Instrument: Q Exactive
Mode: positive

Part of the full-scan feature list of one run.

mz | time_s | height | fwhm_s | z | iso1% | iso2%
904.590 | 88 | 2.1e6 | 12 | 1 | 54 | -
790.559 | 88 | 1.5e6 | 14 | 1 | 47 | 34
627.534 | 88 | 1.1e6 | 14 | 1 | 43 | 13
902.393 | 88 | 9.3e5 | 9 | 1 | 53 | 16
887.563 | 88 | 6.0e5 | 9 | 1 | 48 | 26
768.551 | 89 | 4.0e6 | 26 | 1 | 46 | 18
724.526 | 89 | 1.9e6 | 23 | 1 | 49 | 15
766.536 | 89 | 1.9e6 | 20 | 1 | 44 | -
752.557 | 89 | 1.9e6 | 35 | 1 | 58 | 22
750.540 | 89 | 1.1e6 | 17 | 1 | 49 | -
869.371 | 89 | 6.7e5 | 9 | 1 | 58 | 15
780.588 | 89 | 6.0e5 | 18 | 1 | 59 | -
786.599 | 91 | 2.4e7 | 23 | 1 | 50 | -
808.584 | 91 | 1.8e7 | 18 | 1 | 50 | -
810.599 | 91 | 1.7e7 | 20 | 1 | 50 | 21
782.568 | 91 | 1.5e7 | 20 | 1 | 52 | -
788.613 | 91 | 1.0e7 | 32 | 1 | 46 | 12
391.284 | 91 | 9.9e6 | 18 | 1 | 26 | -
768.588 | 91 | 5.4e6 | 20 | 1 | 52 | 17
794.604 | 91 | 4.6e6 | 18 | 1 | 58 | -
806.568 | 91 | 3.4e6 | 20 | 1 | 53 | -
834.599 | 91 | 3.2e6 | 17 | 1 | 49 | -
832.584 | 91 | 3.2e6 | 17 | 1 | 53 | -
796.619 | 91 | 3.2e6 | 18 | 1 | 49 | 15
836.613 | 91 | 3.0e6 | 17 | 1 | 55 | -
766.573 | 91 | 3.0e6 | 18 | 1 | 52 | -
744.553 | 91 | 1.7e6 | 30 | 1 | 48 | -
830.568 | 91 | 1.6e6 | 20 | 1 | 54 | -
774.598 | 91 | 1.6e6 | 21 | 1 | 52 | 13
856.583 | 91 | 1.5e6 | 14 | 1 | 54 | -
792.589 | 91 | 1.5e6 | 17 | 1 | 64 | -
858.598 | 91 | 1.5e6 | 15 | 1 | 61 | -
744.589 | 91 | 1.4e6 | 23 | 1 | 57 | -
87.399 | 91 | 1.3e6 | 18 | 1 | 9 | -
854.567 | 91 | 1.1e6 | 15 | 1 | 51 | -
794.567 | 91 | 9.4e5 | 18 | 1 | 46 | -
89.842 | 91 | 9.3e5 | 18 | - | - | -
86.951 | 91 | 8.0e5 | 18 | - | - | -
90.066 | 91 | 7.9e5 | 8 | - | - | -
87.510 | 91 | 6.3e5 | 18 | - | - | -
760.583 | 92 | 3.8e7 | 23 | 1 | 47 | 13
732.553 | 92 | 1.5e7 | 23 | 1 | 47 | 25
758.568 | 92 | 1.4e7 | 21 | 1 | 45 | -
784.582 | 92 | 6.7e6 | 18 | 1 | 47 | -
706.537 | 92 | 3.5e6 | 21 | 1 | 39 | 11
746.605 | 92 | 3.2e6 | 30 | 1 | 40 | 14
780.552 | 92 | 2.8e6 | 18 | 1 | 44 | -
384.772 | 92 | 2.4e6 | 17 | 2 | 49 | -
718.573 | 92 | 2.3e6 | 24 | 1 | 44 | 22
149.023 | 92 | 2.3e6 | 18 | 1 | 8 | -
772.583 | 92 | 2.1e6 | 21 | 1 | 46 | -
84.508 | 92 | 2.0e6 | 18 | 1 | 6 | -
756.552 | 92 | 1.7e6 | 20 | 1 | 50 | -
449.337 | 92 | 1.3e6 | 11 | 1 | 27 | -
796.582 | 92 | 9.9e5 | 20 | 1 | 52 | -
84.620 | 92 | 9.6e5 | 20 | - | - | -
754.536 | 92 | 9.3e5 | 20 | 1 | 61 | -
718.537 | 92 | 8.9e5 | 32 | 1 | 49 | -
716.558 | 92 | 8.4e5 | 20 | 1 | 44 | -
81.394 | 92 | 8.2e5 | 9 | - | - | -
772.619 | 92 | 7.5e5 | 18 | 1 | 43 | -
84.284 | 92 | 7.3e5 | 20 | 1 | 11 | -
746.568 | 94 | 3.4e6 | 32 | 1 | 50 | 14
730.537 | 94 | 2.4e6 | 23 | 1 | 48 | -
704.523 | 94 | 1.5e6 | 18 | - | - | -
393.285 | 95 | 1.3e7 | 27 | 1 | 20 | -
703.573 | 95 | 8.9e6 | 35 | 1 | 43 | -
376.259 | 95 | 4.5e6 | 21 | 1 | 21 | 3
184.073 | 95 | 1.4e6 | 21 | - | - | -
256.850 | 95 | 1.2e6 | 18 | 3 | 49 | -
862.625 | 95 | 5.8e5 | 35 | - | - | -
434.312 | 97 | 2.3e6 | 27 | 1 | 24 | -
352.160 | 97 | 1.1e6 | 15 | 1 | 15 | -
243.183 | 100 | 2.0e6 | 20 | 2 | 33 | -
705.525 | 100 | 6.0e5 | 21 | - | - | -
701.557 | 101 | 9.8e5 | 30 | 1 | 39 | -
705.581 | 101 | 9.5e5 | 36 | - | - | -
524.371 | 101 | 8.7e5 | 30 | - | - | -
178.123 | 117 | 1.2e6 | 126 | - | - | -
335.105 | 123 | 2.7e6 | 33 | 1 | 17 | 5
160.043 | 126 | 1.5e6 | 36 | 1 | 7 | 5
176.071 | 126 | 6.5e5 | 36 | - | - | -
226.180 | 129 | 1.7e6 | 32 | 1 | 15 | -
244.190 | 129 | 1.3e6 | 29 | 1 | 14 | -
452.120 | 130 | 6.0e5 | 73 | 1 | 20 | -
500.141 | 133 | 6.5e5 | 20 | 1 | 17 | -
440.120 | 138 | 2.2e6 | 18 | 1 | 18 | -
424.125 | 138 | 2.1e6 | 17 | 1 | 17 | 3
239.149 | 138 | 7.6e5 | 34 | 1 | 11 | -
429.080 | 138 | 6.5e5 | 20 | 1 | 16 | -
423.129 | 138 | 6.0e5 | 17 | - | - | -
601.237 | 144 | 9.7e5 | 40 | - | - | -
195.123 | 146 | 3.4e6 | 26 | 1 | 8 | 1
502.157 | 158 | 3.6e6 | 51 | 1 | 17 | 5
151.097 | 158 | 1.1e6 | 33 | 1 | 7 | -
507.113 | 158 | 1.0e6 | 59 | 1 | 19 | -
519.184 | 158 | 9.4e5 | 41 | 1 | 20 | -
501.161 | 158 | 8.8e5 | 44 | - | - | -
529.095 | 159 | 8.3e5 | 57 | 1 | 20 | 6
171.048 | 159 | 6.2e5 | 36 | 1 | 14 | -
171.076 | 161 | 9.3e5 | 21 | 1 | 8 | -
469.134 | 168 | 2.5e6 | 152 | - | - | -
470.131 | 170 | 1.1e7 | 154 | 1 | 18 | 4
170.045 | 170 | 8.1e6 | 36 | - | - | -
228.048 | 170 | 1.2e6 | 36 | 1 | 11 | -
155.082 | 170 | 6.1e5 | 27 | 1 | 8 | -
188.055 | 171 | 5.7e6 | 36 | - | - | -
206.066 | 171 | 1.8e6 | 31 | - | - | -
134.081 | 171 | 1.4e6 | 22 | 1 | 6 | -
118.086 | 171 | 1.4e6 | 128 | - | - | -
103.955 | 171 | 1.3e6 | 7 | - | - | -
90.055 | 171 | 6.6e5 | 7 | - | - | -
178.071 | 171 | 5.9e5 | 40 | - | - | -
123.055 | 173 | 1.0e6 | 21 | - | - | -
447.091 | 176 | 1.3e6 | 27 | - | - | -
441.139 | 177 | 1.6e6 | 27 | - | - | -
144.982 | 179 | 2.7e7 | 67 | 1 | 4 | 36
442.136 | 179 | 6.8e6 | 27 | 1 | 17 | 4
410.109 | 179 | 4.3e6 | 31 | 1 | 14 | -
103.955 | 179 | 1.6e6 | 16 | - | - | -
409.113 | 179 | 1.1e6 | 34 | - | - | -
192.087 | 180 | 7.8e6 | 18 | 1 | 8 | -
105.953 | 180 | 6.7e5 | 31 | - | - | -
237.911 | 182 | 7.7e6 | 46 | 1 | 6 | -
233.915 | 183 | 3.9e7 | 46 | 1 | 5 | 89
322.847 | 183 | 1.1e7 | 40 | 1 | 6 | -
250.941 | 183 | 2.3e6 | 43 | 1 | 6 | 94
118.086 | 183 | 1.2e6 | 7 | - | - | -
500.713 | 183 | 7.6e5 | 40 | - | - | -
324.845 | 185 | 1.5e7 | 40 | 1 | 6 | 43
192.888 | 185 | 2.7e6 | 45 | 1 | 4 | 88
283.818 | 185 | 1.2e6 | 40 | - | - | -
341.872 | 185 | 1.1e6 | 40 | - | - | -
328.841 | 185 | 9.6e5 | 40 | - | - | -
281.820 | 185 | 9.1e5 | 39 | - | - | -
339.873 | 185 | 8.7e5 | 40 | - | - | -
187.071 | 186 | 1.5e6 | 31 | 1 | 7 | -
474.090 | 186 | 6.2e5 | 66 | - | - | -
475.086 | 188 | 2.2e6 | 85 | 1 | 20 | -
381.130 | 189 | 1.2e6 | 12 | 1 | 13 | -
272.060 | 191 | 1.4e6 | 21 | - | - | -
331.080 | 191 | 9.6e5 | 13 | 1 | 14 | -
429.102 | 191 | 6.9e5 | 12 | - | - | -
346.093 | 191 | 6.9e5 | 12 | 1 | 14 | -
506.707 | 191 | 6.3e5 | 39 | - | - | -
326.125 | 192 | 2.5e7 | 12 | 1 | 11 | 2
325.128 | 192 | 6.3e6 | 12 | - | - | -
413.778 | 192 | 4.4e6 | 40 | 1 | 9 | 63
309.098 | 192 | 3.4e6 | 12 | 1 | 11 | -
411.779 | 192 | 2.5e6 | 40 | - | - | -
502.711 | 192 | 1.7e6 | 37 | 1 | 9 | 85
103.955 | 192 | 1.6e6 | 9 | - | - | -
430.098 | 192 | 1.5e6 | 12 | 1 | 17 | -
291.088 | 192 | 1.2e6 | 13 | 1 | 11 | -
484.163 | 192 | 8.3e5 | 9 | 1 | 18 | -
308.102 | 192 | 7.4e5 | 12 | - | - | -
367.151 | 192 | 7.3e5 | 9 | - | - | -
593.641 | 192 | 7.2e5 | 36 | 1 | 12 | 59
591.643 | 192 | 6.3e5 | 37 | - | - | -
127.039 | 194 | 1.6e6 | 22 | - | - | -
288.119 | 194 | 1.1e6 | 28 | 1 | 13 | -
417.774 | 194 | 8.5e5 | 40 | - | - | -
343.130 | 194 | 6.1e5 | 18 | 1 | 18 | -
185.092 | 197 | 7.9e6 | 27 | - | - | -
289.091 | 197 | 2.4e6 | 27 | 1 | 13 | -
311.073 | 197 | 7.3e5 | 27 | - | - | -
354.120 | 198 | 6.2e6 | 18 | 1 | 13 | 3
113.071 | 198 | 2.8e6 | 4 | - | - | -
353.123 | 198 | 1.5e6 | 16 | - | - | -
222.097 | 198 | 1.2e6 | 21 | - | - | -
398.109 | 198 | 6.1e5 | 30 | - | - | -
359.075 | 198 | 6.0e5 | 16 | - | - | -
170.081 | 202 | 2.3e6 | 21 | 1 | 9 | -
169.061 | 202 | 5.7e5 | 36 | - | - | -
113.071 | 204 | 4.6e6 | 15 | 1 | 6 | -
127.087 | 204 | 2.2e6 | 21 | 1 | 8 | -
103.955 | 204 | 1.6e6 | 27 | - | - | -
232.154 | 204 | 7.1e5 | 22 | 1 | 14 | -
186.095 | 204 | 6.8e5 | 25 | - | - | -
105.953 | 204 | 6.4e5 | 27 | - | - | -
162.009 | 205 | 8.2e5 | 74 | - | - | -
205.082 | 210 | 7.2e5 | 43 | - | - | -
176.092 | 211 | 7.3e5 | 27 | - | - | -
338.125 | 219 | 5.8e5 | 19 | 1 | 15 | -
252.107 | 225 | 1.9e6 | 24 | 1 | 10 | -
180.087 | 232 | 5.7e7 | 46 | 1 | 7 | 1
157.097 | 234 | 1.1e7 | 21 | 1 | 8 | 1
162.076 | 234 | 9.4e5 | 51 | - | - | -
437.108 | 238 | 7.4e5 | 53 | - | - | -
130.050 | 238 | 6.2e5 | 25 | - | - | -
136.062 | 240 | 1.9e7 | 21 | 1 | 6 | 28
143.082 | 240 | 5.5e6 | 22 | 1 | 7 | -
487.145 | 240 | 2.5e6 | 46 | - | - | -
137.059 | 240 | 7.0e5 | 21 | - | - | -
489.145 | 243 | 1.9e6 | 48 | 1 | 26 | 5
488.141 | 247 | 1.0e7 | 46 | - | - | -
456.115 | 247 | 6.8e6 | 48 | 1 | 16 | 4
438.104 | 247 | 2.6e6 | 61 | - | - | -
217.082 | 247 | 2.1e6 | 25 | 1 | 11 | -
455.118 | 247 | 1.7e6 | 48 | - | - | -
335.105 | 247 | 1.1e6 | 55 | 1 | 21 | -
505.168 | 247 | 6.2e5 | 98 | - | - | -
382.114 | 250 | 4.6e6 | 39 | 1 | 13 | 3
493.097 | 250 | 1.5e6 | 51 | 1 | 18 | -
381.118 | 250 | 1.1e6 | 39 | - | - | -
263.084 | 250 | 7.2e5 | 19 | - | - | -
199.071 | 252 | 6.9e5 | 27 | - | - | -
257.076 | 253 | 1.0e6 | 25 | 1 | 11 | -
129.105 | 256 | 1.6e6 | 4 | - | - | -
117.085 | 257 | 4.2e6 | 19 | - | - | -
426.104 | 257 | 2.0e6 | 22 | 1 | 16 | -
289.055 | 259 | 8.2e6 | 30 | 1 | 11 | 2
470.095 | 259 | 7.1e6 | 25 | 1 | 15 | -
220.118 | 259 | 2.3e6 | 44 | - | - | -
424.089 | 262 | 7.2e5 | 46 | 1 | 17 | -
409.113 | 262 | 7.0e5 | 65 | - | - | -
240.071 | 263 | 3.7e6 | 21 | 1 | 8 | -
469.098 | 263 | 1.7e6 | 25 | - | - | -
245.026 | 263 | 1.1e6 | 22 | - | - | -
205.034 | 263 | 9.3e5 | 21 | - | - | -
261.108 | 263 | 7.0e5 | 25 | - | - | -
397.113 | 263 | 6.6e5 | 36 | - | - | -
398.109 | 265 | 2.3e6 | 37 | 1 | 14 | 6
424.125 | 265 | 6.9e5 | 46 | 1 | 20 | -
475.050 | 265 | 6.5e5 | 31 | 1 | 16 | -
733.556 | 266 | 8.3e5 | 55 | - | - | -
646.220 | 266 | 5.9e5 | 22 | 1 | 20 | -
811.603 | 268 | 9.3e5 | 61 | - | - | -
282.118 | 268 | 8.2e5 | 39 | - | - | -
759.571 | 268 | 7.1e5 | 53 | - | - | -
166.086 | 269 | 2.4e7 | 25 | 1 | 10 | -
120.081 | 269 | 8.0e6 | 24 | 1 | 8 | -
464.161 | 269 | 1.2e6 | 24 | 1 | 12 | -
628.173 | 269 | 1.1e6 | 19 | - | - | -
628.210 | 269 | 8.2e5 | 28 | - | - | -
454.134 | 269 | 7.7e5 | 25 | 1 | 34 | -
618.146 | 269 | 6.9e5 | 16 | 1 | 27 | -
176.113 | 271 | 4.5e7 | 24 | 1 | 0 | -
129.105 | 271 | 1.9e7 | 24 | - | - | -
175.110 | 271 | 3.9e6 | 24 | - | - | -
172.106 | 271 | 2.0e6 | 24 | - | - | -
128.101 | 271 | 1.7e6 | 21 | - | - | -
786.599 | 272 | 2.9e6 | 64 | 1 | 53 | -
410.109 | 272 | 2.6e6 | 71 | - | - | -
810.599 | 272 | 1.8e6 | 62 | - | - | -
758.567 | 272 | 1.4e6 | 59 | - | - | -
782.568 | 272 | 1.3e6 | 62 | 1 | 52 | -
201.087 | 272 | 1.0e6 | 45 | - | - | -
126.101 | 272 | 8.7e5 | 24 | - | - | -
784.582 | 272 | 6.5e5 | 56 | - | - | -
576.172 | 272 | 6.3e5 | 25 | - | - | -
732.553 | 274 | 1.7e6 | 59 | - | - | -
808.584 | 274 | 1.5e6 | 59 | 1 | 53 | -
703.573 | 274 | 1.5e6 | 62 | 1 | 46 | 11
586.200 | 274 | 1.0e6 | 25 | - | - | -
762.590 | 274 | 7.7e5 | 62 | 1 | 27 | -
428.120 | 280 | 6.3e6 | 54 | - | - | -
206.066 | 280 | 2.5e6 | 59 | - | - | -
601.237 | 280 | 7.2e5 | 52 | 1 | 21 | -
148.060 | 284 | 2.5e6 | 28 | - | - | -
427.124 | 284 | 1.5e6 | 52 | - | - | -
429.123 | 284 | 9.0e5 | 52 | 1 | 27 | -
433.075 | 287 | 1.3e6 | 61 | - | - | -
148.060 | 289 | 2.6e6 | 43 | 1 | 7 | -
136.062 | 290 | 3.5e6 | 80 | - | - | -
139.098 | 290 | 7.4e5 | 24 | - | - | -
132.102 | 293 | 1.7e6 | 4 | - | - | -
139.119 | 296 | 2.4e6 | 6 | - | - | -
247.092 | 298 | 1.1e6 | 27 | 1 | 10 | -
132.102 | 299 | 1.0e7 | 7 | - | - | -
173.092 | 302 | 1.2e7 | 21 | 1 | 8 | 1
139.119 | 302 | 9.1e6 | 7 | - | - | -
111.055 | 307 | 9.3e5 | 21 | - | - | -
616.224 | 307 | 8.0e5 | 40 | - | - | -
132.102 | 308 | 2.0e7 | 9 | 1 | 7 | -
542.189 | 308 | 1.9e6 | 27 | 1 | 21 | 6
584.199 | 308 | 1.4e6 | 48 | - | - | -
524.178 | 308 | 1.1e6 | 51 | 1 | 22 | -
129.066 | 308 | 1.0e6 | 19 | - | - | -
549.206 | 308 | 7.7e5 | 25 | 1 | 20 | -
308.097 | 308 | 7.4e5 | 83 | - | - | -
591.216 | 308 | 6.5e5 | 48 | 1 | 22 | -
144.982 | 326 | 1.1e7 | 24 | - | - | -
204.123 | 329 | 1.5e6 | 25 | 1 | 10 | -
127.062 | 332 | 5.4e6 | 22 | 1 | 5 | 27
86.096 | 333 | 5.4e6 | 34 | - | - | -
190.082 | 333 | 8.2e5 | 27 | - | - | -
139.119 | 335 | 1.7e7 | 33 | - | - | -
130.061 | 335 | 6.1e5 | 34 | - | - | -
173.056 | 336 | 6.4e6 | 28 | 1 | 7 | -
124.087 | 336 | 7.2e5 | 86 | - | - | -
120.066 | 338 | 3.2e6 | 12 | - | - | -
86.096 | 339 | 7.9e6 | 12 | - | - | -
155.082 | 339 | 8.5e5 | 22 | 1 | 12 | -
304.150 | 341 | 3.7e6 | 27 | 1 | 14 | 2
263.076 | 341 | 1.1e6 | 28 | - | - | -
556.204 | 341 | 8.3e5 | 49 | 1 | 28 | -
120.066 | 345 | 7.2e6 | 7 | - | - | -
162.076 | 345 | 2.5e6 | 34 | - | - | -
311.167 | 345 | 1.9e6 | 27 | 1 | 8 | -
100.112 | 345 | 7.7e5 | 89 | - | - | -
139.119 | 350 | 2.8e7 | 18 | 1 | 0 | -
86.096 | 350 | 9.3e6 | 19 | 1 | 5 | -
92.110 | 350 | 5.0e6 | 27 | - | - | -
289.091 | 350 | 1.1e6 | 53 | 1 | 13 | -
132.102 | 351 | 4.0e7 | 27 | 1 | 7 | 1
150.058 | 351 | 8.8e6 | 7 | - | - | -
138.116 | 351 | 1.3e6 | 27 | - | - | -
195.038 | 351 | 6.3e5 | 34 | - | - | -
231.097 | 351 | 6.1e5 | 40 | 1 | 10 | -
144.982 | 353 | 1.0e7 | 34 | - | - | -
100.112 | 353 | 1.0e6 | 12 | - | - | -
104.071 | 353 | 9.0e5 | 77 | - | - | -
131.082 | 353 | 7.8e5 | 44 | - | - | -
124.087 | 353 | 7.1e5 | 92 | - | - | -
120.066 | 354 | 1.8e7 | 10 | - | - | -
277.102 | 354 | 3.8e6 | 19 | 1 | 10 | -
185.092 | 354 | 3.7e6 | 44 | 1 | 9 | -
192.050 | 354 | 3.1e6 | 18 | 1 | 7 | -
205.082 | 354 | 1.5e6 | 77 | 1 | 9 | -
224.076 | 354 | 8.3e5 | 46 | - | - | -
231.108 | 354 | 8.0e5 | 18 | 1 | 10 | -
392.118 | 354 | 6.4e5 | 82 | 1 | 20 | -
189.087 | 354 | 5.9e5 | 25 | - | - | -
292.113 | 356 | 3.4e6 | 19 | 1 | 11 | -
328.120 | 356 | 8.6e5 | 18 | - | - | -
572.162 | 356 | 6.1e5 | 40 | 1 | 26 | -
322.106 | 357 | 6.2e5 | 18 | 1 | 17 | -
205.097 | 359 | 4.6e6 | 22 | 1 | 12 | -
188.071 | 359 | 4.4e6 | 22 | 1 | 12 | -
216.134 | 359 | 1.2e6 | 22 | - | - | -
512.141 | 359 | 6.7e5 | 37 | 1 | 26 | -
156.072 | 360 | 3.3e7 | 12 | - | - | -
102.055 | 360 | 1.9e7 | 12 | - | - | -
150.058 | 360 | 1.4e7 | 9 | 1 | 8 | 6
199.107 | 360 | 9.1e5 | 22 | - | - | -
104.053 | 361 | 8.5e5 | 24 | - | - | -
83.060 | 361 | 6.8e5 | 185 | - | - | -
138.049 | 363 | 9.9e6 | 27 | - | - | -
133.032 | 363 | 5.7e6 | 25 | 1 | 5 | 5
233.077 | 363 | 1.9e6 | 57 | 1 | 7 | -
155.069 | 363 | 1.7e6 | 25 | - | - | -
158.068 | 363 | 1.6e6 | 24 | - | - | -
138.076 | 363 | 1.4e6 | 37 | 1 | 6 | -
143.082 | 363 | 1.3e6 | 46 | - | - | -
203.103 | 364 | 9.0e6 | 19 | 1 | 9 | 1
136.062 | 364 | 2.9e6 | 15 | - | - | -
109.063 | 364 | 1.5e6 | 24 | - | - | -
103.058 | 364 | 9.9e5 | 36 | 1 | 10 | -
121.069 | 364 | 9.4e5 | 37 | 1 | 17 | -
530.152 | 364 | 7.9e5 | 47 | - | - | -
90.055 | 364 | 7.4e5 | 33 | - | - | -
120.066 | 372 | 1.9e7 | 19 | - | - | -
222.097 | 373 | 1.8e6 | 34 | 1 | 8 | -
217.082 | 375 | 9.5e5 | 42 | - | - | -
157.097 | 376 | 1.5e6 | 55 | 1 | 9 | -
119.082 | 376 | 6.8e5 | 39 | - | - | -
102.055 | 378 | 1.9e7 | 7 | - | - | -
159.076 | 378 | 1.6e6 | 18 | 1 | 7 | -
141.066 | 378 | 9.9e5 | 19 | 1 | 6 | -
100.112 | 378 | 9.4e5 | 63 | - | - | -
152.057 | 390 | 9.3e5 | 16 | - | - | -
178.123 | 391 | 6.8e5 | 30 | - | - | -
132.102 | 397 | 3.8e6 | 12 | - | - | -
102.128 | 399 | 1.5e6 | 21 | 1 | 7 | -
203.139 | 403 | 6.4e5 | 20 | - | - | -
158.154 | 403 | 6.4e5 | 23 | 1 | 9 | -
307.113 | 408 | 2.9e6 | 27 | - | - | -
120.066 | 409 | 8.2e6 | 21 | - | - | -
401.049 | 411 | 8.4e5 | 50 | - | - | -
120.066 | 414 | 8.4e6 | 9 | - | - | -
118.086 | 415 | 5.8e6 | 27 | 1 | 6 | -
124.100 | 415 | 4.7e6 | 18 | - | - | -
77.091 | 415 | 1.2e6 | 15 | - | - | -
174.040 | 417 | 2.2e6 | 29 | 1 | 7 | -
230.186 | 420 | 1.6e6 | 12 | 1 | 11 | -
288.118 | 421 | 5.8e5 | 27 | 1 | 13 | -
88.112 | 423 | 3.1e6 | 12 | 1 | 6 | -
165.051 | 424 | 7.7e5 | 33 | - | - | -
122.084 | 426 | 1.7e7 | 10 | - | - | -
117.074 | 427 | 4.8e6 | 12 | 1 | 2 | -
205.118 | 427 | 8.9e5 | 13 | 1 | 9 | -
241.154 | 427 | 7.0e5 | 21 | 1 | 13 | -
116.071 | 430 | 8.3e7 | 13 | 1 | 0 | -
170.129 | 430 | 9.4e5 | 9 | 1 | 8 | -
494.131 | 430 | 7.3e5 | 15 | 1 | 18 | -
554.151 | 432 | 1.6e6 | 10 | 1 | 21 | -
479.081 | 432 | 1.3e6 | 13 | 1 | 17 | 4
572.162 | 432 | 1.2e6 | 9 | 1 | 18 | -
473.128 | 432 | 8.7e5 | 10 | - | - | -
395.097 | 432 | 8.2e5 | 61 | - | - | -
687.224 | 432 | 7.0e5 | 7 | 1 | 32 | -
122.084 | 433 | 2.0e7 | 7 | - | - | -
474.126 | 433 | 4.1e6 | 10 | 1 | 15 | 4
456.115 | 433 | 3.4e6 | 10 | 1 | 15 | 4
396.093 | 433 | 3.0e6 | 64 | 1 | 15 | -
70.065 | 433 | 2.1e6 | 22 | - | - | -
438.104 | 433 | 1.2e6 | 9 | 1 | 17 | -
75.075 | 433 | 9.3e5 | 22 | - | - | -
511.157 | 433 | 9.0e5 | 9 | 1 | 18 | -
